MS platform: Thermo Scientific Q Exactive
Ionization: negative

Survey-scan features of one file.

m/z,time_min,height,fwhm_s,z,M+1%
135.895,1.06,9.1e5,2,-,-
132.868,1.06,8.7e5,8,-,-
155.002,1.06,8.0e5,2,-,-
160.842,1.06,7.1e5,2,-,-
162.839,1.06,6.9e5,2,-,-
272.883,1.06,6.1e5,1,-,-
208.934,1.06,5.7e5,52,-,-
116.072,1.06,5.5e5,2,1,6
123.902,1.06,4.4e5,1,-,-
78.959,1.06,4.2e5,1,-,-
117.929,1.06,3.6e5,1,-,-
255.233,1.06,3.3e5,3,1,20
232.975,1.06,3.1e5,1,-,-
133.014,1.06,3.0e5,1,-,-
174.947,1.06,3.0e5,1,-,-
85.999,1.06,2.5e5,2,-,-
98.949,1.06,2.3e5,2,-,-
164.836,1.06,2.3e5,1,-,-
283.264,1.06,2.1e5,2,1,19
72.993,1.06,2.0e5,2,-,-
169.834,1.06,1.7e5,2,-,-
105.989,1.06,1.7e5,2,-,-
237.952,1.06,1.7e5,1,-,-
167.836,1.06,1.6e5,2,-,-
257.819,1.06,1.6e5,1,-,-
255.822,1.06,1.5e5,1,-,-
111.009,1.06,1.3e5,2,-,-
115.004,1.06,1.2e5,2,-,-
166.983,1.06,1.1e5,2,-,-
239.059,1.06,1.1e5,9,-,-
197.808,1.06,1.1e5,1,-,-
134.865,1.11,7.5e5,8,-,-
136.863,1.11,2.3e5,8,-,-
187.861,1.11,2.1e5,3,-,-
189.858,1.11,1.3e5,7,-,-
224.803,1.11,1.3e5,8,-,-
133.014,1.16,1.1e5,2,-,-
134.865,1.20,5.8e5,1,-,-
99.926,1.20,2.2e5,2,-,-
136.863,1.20,1.6e5,1,-,-
